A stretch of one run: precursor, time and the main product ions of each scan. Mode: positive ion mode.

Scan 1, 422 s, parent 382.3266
m/z  Relative
90.0629  24
95.0529  17
99.9018  34
100.0625  22
100.0775  100
152.1426  27
177.1142  16
185.1226  21
191.1861  23
245.0236  14
255.2376  48
257.1920  13
257.2368  13
291.2235  22
296.2444  14
337.2811  17
365.2979  15
367.2563  14
373.0395  20
380.3867  24
382.3291  74

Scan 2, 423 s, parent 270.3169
m/z  Relative
85.0971  11
95.0847  8
270.3143  100

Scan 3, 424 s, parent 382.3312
m/z  Relative
99.0819  17
100.0770  100
101.0809  11
118.0901  49
130.0588  18
147.0800  15
163.1127  20
168.0845  10
203.1474  29
261.1431  21
264.2429  10
265.0248  10
273.2101  11
307.2199  18
349.7928  10
365.3241  12
382.3287  100

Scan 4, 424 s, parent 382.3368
m/z  Relative
100.0765  100
117.0912  11
127.1127  13
135.1133  13
147.1154  10
201.1635  9
232.2115  7
243.2063  7
256.1884  14
265.2447  10
282.2808  14
334.3081  10
350.1197  15
380.3015  7
382.3347  38

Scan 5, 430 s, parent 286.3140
m/z  Relative
203.0661  9
206.1920  6
267.2903  7
268.2930  7
269.9035  7
284.2989  5
284.3281  15
286.3102  100

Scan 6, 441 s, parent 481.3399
m/z  Relative
89.0620  32
95.0860  13
97.0989  10
107.0713  8
133.0302  9
133.0869  23
137.1328  8
139.1500  8
146.0960  11
147.9880  5
177.1160  12
178.1164  8
185.1327  8
236.1312  5
239.1623  11
239.2350  10
240.8863  6
247.2420  6
265.1673  8
283.1695  6
283.2346  6
283.2657  100
284.2686  44
301.2950  11
412.3187  9
478.0053  7
479.1921  8
479.3301  74
479.4198  6

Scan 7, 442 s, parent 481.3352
m/z  Relative
81.0689  2
87.0465  5
89.0614  22
91.0783  4
107.0708  3
117.0906  5
124.0811  3
131.0702  2
132.8770  2
132.9984  3
133.0849  12
138.1347  3
142.0921  3
144.0810  4
155.1024  4
168.0914  3
177.0939  3
177.1152  9
184.2094  2
205.2018  2
218.1988  2
221.1362  6
232.1322  3
239.2400  3
240.1503  3
265.1585  4
283.2652  100
284.2693  28
287.1414  3
342.7193  3
383.3246  3
422.3244  4
470.3083  3
474.3325  3
479.3354  11
479.3917  3

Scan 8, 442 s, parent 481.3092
m/z  Relative
81.0743  3
85.0319  3
87.0483  4
89.0612  22
111.0736  3
124.0812  5
131.0725  4
133.0842  13
145.0868  3
175.0625  3
177.1124  11
188.1062  2
199.1340  5
221.1426  3
239.2365  3
270.3192  3
283.2641  100
284.2692  24
306.1655  3
351.2151  3
355.2605  3
356.0475  3
371.3209  3
373.2562  3
423.3745  3
431.1686  3
435.2136  3
447.3570  2
470.3094  3
470.8321  3
472.2490  3
478.3477  3
479.3359  10
481.3092  92

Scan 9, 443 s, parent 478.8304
m/z  Relative
85.1022  4
87.0408  3
89.0645  7
95.0845  5
109.1015  4
111.1159  2
133.0863  9
138.1387  2
153.1123  4
188.1036  3
195.1145  3
199.1768  5
221.1299  3
239.2372  11
240.1850  3
283.1896  3
283.2659  100
283.3142  3
284.2674  23
285.2706  4
327.3081  4
329.2439  3
351.2043  12
397.2645  3
459.2783  3
467.8343  3
470.3212  4
470.8065  3
471.3006  3
477.1492  3

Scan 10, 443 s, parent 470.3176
m/z  Relative
89.0582  57
97.1018  12
123.0818  12
123.1159  17
124.0994  9
133.0847  30
133.1035  7
135.1138  8
144.0656  18
165.1003  20
166.0943  14
183.1423  14
201.1463  9
210.1161  14
212.0867  10
230.0915  12
239.2423  17
283.2280  12
283.2612  100
284.2241  10
284.2708  17
285.2735  11
322.3157  12
348.1827  10
393.2715  7
405.3547  12
411.2820  11
421.2425  8
422.3480  9
423.2289  14
423.3500  10
463.2608  10
467.3000  22
468.2902  9
468.3445  10
470.3161  26

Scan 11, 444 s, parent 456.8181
m/z  Relative
80.0541  10
85.0288  9
89.0607  7
98.9789  11
99.0455  9
133.0901  14
144.1133  9
148.1102  8
157.0840  6
172.1508  13
173.1304  10
177.1106  8
193.1970  12
196.0887  9
203.0690  8
210.1182  10
221.1369  15
227.2036  9
239.2409  16
240.2446  9
251.9822  13
259.0828  8
276.2691  7
278.1833  10
283.1549  7
283.2636  100
284.2661  22
307.2714  10
390.2361  7
431.2407  7
441.3440  7
454.3810  19

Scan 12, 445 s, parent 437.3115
m/z  Relative
83.0086  10
86.1046  9
89.0629  15
95.0883  7
98.9844  39
109.1027  15
110.1038  6
133.0868  36
137.1327  8
159.0998  11
159.1249  9
167.1446  9
177.1146  22
181.1621  7
183.1007  10
189.1654  7
190.1898  11
193.2033  7
203.1795  10
223.1546  7
239.2352  7
253.1853  8
261.2130  7
267.2679  11
277.2760  9
283.2684  100
284.2710  19
364.3179  7
376.4064  11
377.2303  7
377.2633  19
377.8432  10
390.2723  7
434.7815  8
435.2651  19
435.4025  16

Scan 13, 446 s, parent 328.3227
m/z  Relative
85.0664  8
109.1010  10
113.0714  9
147.0443  9
186.8859  6
208.2175  6
221.1386  4
229.1555  8
267.2733  9
310.3096  6
311.2882  14
328.3194  100

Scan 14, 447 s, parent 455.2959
m/z  Relative
89.0612  8
139.1496  8
157.1086  7
171.1441  6
178.9359  8
199.1829  9
215.1793  6
216.9771  9
221.2299  10
222.1586  9
269.1177  6
272.3170  11
283.1896  12
283.2689  5
384.3551  6
390.7424  8
394.8461  7
428.6783  9
438.3388  12
452.4993  9
453.4030  8
455.2976  100

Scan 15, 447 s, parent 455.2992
m/z  Relative
97.0675  6
98.9842  9
120.0816  4
123.1194  6
127.1498  6
131.0687  4
151.1507  6
153.1681  6
166.0870  11
171.1426  6
177.1734  4
270.1779  6
270.2494  4
283.2622  3
285.2820  5
286.2187  4
333.0787  4
333.2758  4
335.2941  3
374.7236  4
376.0131  3
377.0166  4
438.3353  4
446.8054  6
451.0720  4
455.2972  100

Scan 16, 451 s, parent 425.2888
m/z  Relative
113.1325  4
116.0726  5
123.1152  4
126.0569  5
149.1018  5
163.1161  7
175.1145  5
191.1077  7
231.1366  4
248.1151  6
283.1729  3
285.1450  8
305.2751  4
322.3115  3
327.1967  3
423.2219  6
423.3864  8
425.2870  100

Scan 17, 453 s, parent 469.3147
m/z  Relative
95.0881  1
123.1247  1
133.0880  2
138.1380  2
158.9967  2
162.8966  1
171.1400  1
183.1725  2
221.1348  1
231.0888  1
231.1865  1
240.1490  1
254.2911  2
267.1357  1
268.1471  1
283.2491  1
287.2806  1
310.2804  1
348.7259  1
411.3109  2
423.3219  1
454.3461  1
461.8126  1
463.7482  1
465.2816  1
466.3769  2
466.4200  1
466.4986  3
466.5362  12
467.3577  2
467.4221  2
467.5307  4
469.3126  100

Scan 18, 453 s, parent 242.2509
m/z  Relative
85.1020  100
227.1562  52

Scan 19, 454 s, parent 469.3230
m/z  Relative
95.0852  21
133.0948  22
139.0751  25
146.0599  21
156.0727  14
161.1372  14
171.1015  18
187.0555  13
191.1811  17
205.1883  15
215.1267  29
225.1609  23
231.0876  23
236.9552  13
248.2127  23
268.1522  12
283.2684  34
285.2645  21
285.3247  16
289.2519  18
339.2872  20
364.2950  19
466.4032  23
466.5336  100
467.2884  13
467.3748  20
467.5308  64

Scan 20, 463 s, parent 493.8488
m/z  Relative
87.0477  38
89.0630  33
111.1194  41
133.0797  43
135.1101  29
144.0752  67
166.0946  33
172.0923  29
175.1385  61
177.1102  33
184.0696  35
185.0843  32
185.1113  44
210.0970  39
211.1438  35
215.1783  32
232.9602  35
242.2910  28
246.8411  34
256.2438  41
264.7294  33
271.0110  35
283.1634  34
283.2619  100
284.2745  35
311.2668  37
315.2654  32
362.7284  32
363.1663  30
373.2114  40
421.2386  41
435.3085  52
441.2925  35
481.2444  30
485.3331  56
491.2855  33

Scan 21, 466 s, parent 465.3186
m/z  Relative
83.0123  10
109.1045  18
115.1138  14
128.0594  22
133.0870  21
149.0445  13
166.0743  11
171.1219  24
179.1774  11
188.1532  19
190.1714  15
201.1679  29
201.9080  14
208.0389  23
213.1634  16
215.1817  9
254.1445  19
255.9224  19
283.2593  20
339.2648  13
345.2773  20
347.2209  9
349.3173  10
398.2886  15
405.2947  11
406.2902  13
416.1860  11
417.3617  10
430.2766  16
435.8607  26
445.3659  13
449.3259  19
462.3412  16
465.3184  100

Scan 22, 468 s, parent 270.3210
m/z  Relative
85.1017  68
229.2177  100
235.2479  84
236.0612  64

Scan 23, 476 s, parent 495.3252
m/z  Relative
85.1014  2
86.1097  2
87.0453  2
89.0615  14
109.1023  3
111.1325  2
125.1349  1
133.0868  16
168.0916  2
171.1409  2
175.0967  2
177.1130  16
178.1179  3
203.1221  2
221.1405  2
223.1592  1
227.2050  2
232.1344  3
244.1755  1
267.2638  3
283.1744  3
294.0457  2
311.2960  68
312.3001  27
379.3400  2
430.9124  2
492.8101  2
493.5506  2
495.3235  100

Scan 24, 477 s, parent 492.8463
m/z  Relative
85.1018  3
89.0610  13
109.0997  4
115.1151  4
116.9482  5
124.0842  5
133.0873  20
144.0772  4
150.1765  4
155.1189  3
171.1360  4
177.1153  6
178.1157  6
200.1789  4
227.2008  11
253.1122  3
253.1449  3
267.1749  5
267.2714  7
283.1720  5
283.2620  4
297.2713  5
311.2953  100
312.3002  16
481.2579  4
484.3049  5
490.4230  4

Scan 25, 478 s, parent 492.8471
m/z  Relative
81.0332  4
89.0578  11
97.0986  5
98.9856  5
115.0748  6
130.0187  7
133.0882  9
145.1058  5
153.1666  6
167.1814  6
172.1436  4
177.1152  10
188.1043  6
198.9979  5
232.1946  5
233.1740  5
242.2848  6
272.1990  6
283.2689  5
311.2524  5
311.2979  100
312.3033  17
318.1107  6
379.2983  5
433.3671  7
437.2350  5
461.4568  5
481.2638  5
484.3412  4
490.2819  6
490.4590  6

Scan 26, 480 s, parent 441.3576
m/z  Relative
89.0629  5
103.0210  4
221.1259  8
311.2927  3
312.3091  4
315.1667  4
324.3635  5
393.3867  6
416.3732  4
438.5005  18
439.3492  4
439.5027  9
441.3556  100

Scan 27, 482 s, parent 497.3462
m/z  Relative
107.0866  2
133.0899  1
267.7246  1
390.7873  1
442.3461  1
494.5668  61
495.3315  2
495.4878  1
495.5688  30
495.8420  1
497.3447  100

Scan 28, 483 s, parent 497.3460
m/z  Relative
86.0643  1
87.0484  1
89.0587  1
99.0838  1
124.9364  1
125.0032  1
144.0775  1
201.1720  1
213.1481  1
227.2064  1
229.0516  2
231.0797  2
231.9606  1
238.0354  1
242.2844  1
270.3194  2
297.8467  1
311.2462  1
312.2980  1
327.2331  1
344.7572  1
374.9507  1
375.2508  1
379.2289  1
431.3610  1
439.1642  1
467.1687  1
494.3672  1
494.5664  36
495.3351  2
495.4426  1
495.5682  19
497.3452  100

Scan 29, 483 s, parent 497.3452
m/z  Relative
88.0480  1
89.0482  1
98.9820  1
109.1019  1
133.0873  1
145.1066  1
155.0113  3
165.1647  2
166.0916  1
177.1168  1
204.8633  1
218.7912  1
233.2368  1
240.0944  1
311.2971  2
313.3061  2
318.3147  1
339.3161  1
355.1829  1
373.2462  1
410.9076  1
413.2917  1
439.3437  2
448.5348  1
453.3006  1
458.3609  1
476.4758  2
481.0576  1
489.2381  1
493.3697  1
494.3300  1
494.4822  1
494.5669  33
495.3669  1
495.5710  25
497.3448  100

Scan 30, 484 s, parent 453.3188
m/z  Relative
87.0397  5
98.9875  13
120.0787  5
213.1392  6
267.1680  5
435.3626  3
448.9332  5
451.2366  4
453.3158  100

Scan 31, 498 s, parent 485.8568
m/z  Relative
88.0437  4
101.0593  5
102.0672  5
133.0911  8
189.0889  6
199.1271  10
203.1771  4
215.1781  4
230.2082  6
235.2482  4
260.1199  7
290.1209  4
307.1730  3
348.7202  4
351.3341  5
421.2901  6
448.1640  5
475.7661  3
475.8165  6
477.3459  6
480.9901  5
482.5359  3
483.3676  100
484.2958  6

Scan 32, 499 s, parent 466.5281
m/z  Relative
95.0830  44
107.0580  32
121.1001  41
133.0854  39
137.1344  41
165.1221  26
199.1216  44
234.0733  35
254.1458  27
297.2601  24
316.1593  21
339.2402  27
354.1742  25
407.2759  34
448.4137  22
454.0177  39
464.2823  100
464.5365  45

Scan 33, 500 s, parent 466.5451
m/z  Relative
155.0956  100
190.9043  37
201.1605  56
212.1495  35
227.2045  42
229.0565  66
239.1196  55
239.1498  29
261.2591  31
274.0422  66
282.8666  31
302.1440  40
304.1371  29
310.1866  53
316.3040  82
321.9926  39
340.2422  47
343.1950  40
349.1586  27
436.2504  26
450.8264  39
451.1014  39
463.3376  50
464.2894  31
464.3619  37

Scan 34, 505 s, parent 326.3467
m/z  Relative
91.1113  23
149.1379  11
177.0401  16
261.0517  19
284.2951  100
285.3097  17
287.2562  13
308.2000  17
309.1620  16
309.3057  14
324.3317  14

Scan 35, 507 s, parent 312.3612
m/z  Relative
101.0988  10
109.1015  10
136.0249  7
150.0458  11
152.0520  9
154.0645  15
156.9750  13
192.9774  7
193.0541  9
203.1090  9
237.0873  7
238.1288  8
249.1341  7
266.1989  33
267.1990  8
268.1932  11
270.2711  8
276.1460  6
276.1854  9
294.1928  100
295.1903  7
310.3091  18

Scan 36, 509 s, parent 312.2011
m/z  Relative
97.1025  13
107.0500  15
124.0202  18
126.0405  11
131.0820  15
138.0397  42
139.1457  20
140.0495  12
144.0107  12
150.0344  17
152.0519  10
154.0252  18
164.0551  45
168.0798  17
191.0961  19
204.1153  21
237.1846  13
256.2038  10
257.1911  16
270.2870  26
270.3256  21
272.2876  21
276.1590  16
293.2422  21
294.1883  100
295.1951  17
296.1791  16
310.3040  10
312.2009  48

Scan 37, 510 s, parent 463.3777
m/z  Relative
109.0679  8
115.0742  10
120.0824  15
126.0230  14
151.0895  11
165.0914  9
168.1443  10
177.0837  9
177.1156  10
201.1222  13
203.1809  9
224.0716  12
241.0708  15
257.8767  8
275.2090  11
285.0268  7
288.2061  6
289.1389  12
310.2628  8
311.2995  14
347.8307  9
417.3875  17
418.3703  8
421.3551  17
428.3679  13
431.3658  9
438.4279  11
445.3317  11
445.3737  15
446.1256  8
449.2508  8
460.3753  10
460.4503  8
460.9846  8
461.2204  9
463.3790  100

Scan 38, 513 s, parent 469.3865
m/z  Relative
81.0705  1
111.0800  1
133.1067  2
155.0075  1
161.1318  1
178.1165  1
188.0972  1
190.0887  1
192.0313  1
219.2131  1
234.0910  1
238.2412  1
240.1487  1
250.2687  1
353.1661  1
369.3066  1
398.3293  2
399.3460  1
400.2808  1
405.4523  2
414.2936  1
431.7514  1
432.4151  1
443.7982  1
449.4137  1
450.4309  1
452.4543  2
453.9163  1
455.9969  1
464.8434  1
466.3159  1
466.4638  1
466.5312  29
467.3361  9
467.5392  18
469.3872  100

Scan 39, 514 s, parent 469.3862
m/z  Relative
95.0838  1
117.0453  1
126.0211  1
133.0649  1
133.0865  1
178.1055  1
180.2278  2
195.1248  2
201.1685  1
231.1736  1
236.1160  1
242.2862  3
250.2435  1
270.7115  1
284.2263  1
355.9631  2
421.9358  1
422.3176  1
432.4282  1
449.4148  1
458.7258  1
462.8215  1
463.2687  1
464.2473  1
466.2548  1
466.3532  1
466.3999  2
466.4683  3
466.5353  30
467.1133  1
467.3365  9
467.5377  23
469.3862  100

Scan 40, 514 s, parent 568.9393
m/z  Relative
81.0322  33
87.0446  22
115.0734  19
115.1141  100
117.0926  44
123.1200  22
170.1560  17
173.1539  100
174.1588  13
175.1362  35
185.1403  34
214.1586  67
231.1945  37
233.1736  26
237.0817  14
243.1733  12
268.2637  13
272.1905  24
282.2782  18
289.2398  24
300.2901  15
300.3240  12
310.3157  24
327.3419  25
328.3401  21
330.2425  17
347.3027  22
349.2656  13
369.2626  15
429.2862  23
551.4612  13
554.4692  18
565.3932  20
565.5706  20
566.4118  19
566.5790  18

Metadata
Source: Homo sapiens
Acquired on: maXis
Study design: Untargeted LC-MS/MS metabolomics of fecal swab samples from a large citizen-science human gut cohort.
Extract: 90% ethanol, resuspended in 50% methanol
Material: feces
Study: AmericanGut3K dataset
Tags: Fecal
